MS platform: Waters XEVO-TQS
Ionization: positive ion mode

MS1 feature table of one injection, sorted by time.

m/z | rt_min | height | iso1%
113.000 | 2.53 | 5.8e6 | -
113.320 | 2.53 | 5.7e6 | -
112.232 | 2.53 | 5.6e6 | -
111.911 | 2.53 | 5.6e6 | -
118.380 | 2.53 | 3.2e6 | -
292.945 | 2.53 | 3.1e6 | -
134.198 | 2.53 | 3.0e6 | -
123.887 | 2.53 | 2.5e6 | -
148.671 | 2.53 | 2.4e6 | -
110.823 | 2.57 | 1.0e7 | -
128.114 | 2.57 | 9.1e6 | -
128.883 | 2.57 | 4.4e6 | -
101.280 | 2.57 | 4.1e6 | -
126.001 | 2.57 | 3.9e6 | -
87.255 | 2.57 | 3.8e6 | -
163.080 | 2.57 | 3.1e6 | -
129.267 | 2.57 | 3.0e6 | -
86.806 | 2.57 | 2.8e6 | -
87.575 | 2.57 | 2.7e6 | -
163.272 | 2.57 | 2.7e6 | -
181.716 | 2.57 | 2.6e6 | -
182.292 | 2.57 | 2.6e6 | -
220.586 | 2.57 | 2.6e6 | -
223.148 | 2.57 | 2.2e6 | -
162.824 | 2.60 | 3.8e6 | -
233.970 | 2.60 | 3.3e6 | -
181.844 | 2.60 | 3.0e6 | -
233.842 | 2.60 | 2.8e6 | -
133.686 | 2.60 | 2.6e6 | -
145.918 | 2.60 | 2.2e6 | -
162.632 | 2.60 | 1.9e6 | -
113.384 | 2.63 | 3.4e6 | -
161.351 | 2.63 | 3.2e6 | -
128.626 | 2.67 | 3.1e6 | -
160.583 | 2.67 | 2.7e6 | -
239.028 | 2.67 | 2.7e6 | -
233.521 | 2.67 | 2.7e6 | -
138.937 | 2.67 | 2.7e6 | -
122.222 | 2.67 | 2.2e6 | -
176.721 | 2.67 | 2.0e6 | -
161.287 | 2.70 | 3.1e6 | -
133.878 | 2.70 | 2.8e6 | -
296.211 | 2.70 | 2.1e6 | -
198.942 | 2.70 | 2.1e6 | -
111.015 | 2.74 | 1.2e7 | -
133.750 | 2.74 | 4.1e6 | -
122.799 | 2.74 | 1.7e6 | -
122.094 | 2.77 | 3.3e6 | -
121.838 | 2.77 | 2.6e6 | -
121.966 | 2.77 | 2.6e6 | -
176.656 | 2.77 | 2.4e6 | -
182.356 | 2.77 | 2.3e6 | -
97.950 | 2.77 | 2.1e6 | -
293.329 | 2.77 | 2.1e6 | -
113.513 | 2.77 | 1.6e6 | -
111.079 | 2.80 | 9.1e6 | -
110.887 | 2.80 | 7.7e6 | -
111.207 | 2.80 | 7.3e6 | -
128.242 | 2.80 | 6.4e6 | -
125.745 | 2.80 | 6.2e6 | -
128.306 | 2.80 | 5.3e6 | -
128.370 | 2.80 | 4.7e6 | -
86.678 | 2.80 | 4.2e6 | -
128.434 | 2.80 | 3.9e6 | -
128.498 | 2.80 | 3.6e6 | -
117.611 | 2.80 | 3.0e6 | -
149.568 | 2.80 | 2.5e6 | -
130.163 | 2.80 | 2.5e6 | -
222.507 | 2.80 | 2.5e6 | -
194.779 | 2.80 | 2.2e6 | -
199.198 | 2.80 | 2.2e6 | -
238.772 | 2.80 | 1.6e6 | -
127.922 | 2.84 | 6.3e6 | -
292.753 | 2.84 | 3.2e6 | -
86.742 | 2.84 | 3.0e6 | -
217.320 | 2.84 | 2.6e6 | -
234.098 | 2.84 | 2.6e6 | -
140.218 | 2.84 | 2.5e6 | -
193.883 | 2.87 | 6.1e6 | -
86.999 | 2.87 | 3.8e6 | -
87.319 | 2.87 | 3.0e6 | -
194.843 | 2.87 | 2.9e6 | -
178.834 | 2.87 | 2.7e6 | -
55.937 | 2.87 | 2.6e6 | -
176.977 | 2.91 | 2.5e6 | -
145.597 | 2.91 | 2.1e6 | -
154.307 | 2.91 | 2.1e6 | -
130.099 | 2.91 | 2.1e6 | -
155.075 | 2.94 | 3.1e6 | -
292.817 | 2.94 | 3.0e6 | -
152.322 | 2.94 | 2.8e6 | -
117.675 | 2.94 | 2.7e6 | -
239.285 | 2.94 | 2.7e6 | -
154.371 | 2.94 | 2.7e6 | -
161.415 | 2.94 | 2.6e6 | -
164.105 | 2.94 | 2.5e6 | -
155.267 | 2.94 | 2.4e6 | -
177.297 | 2.94 | 2.3e6 | -
220.586 | 2.94 | 2.3e6 | -
130.868 | 2.97 | 2.3e7 | -
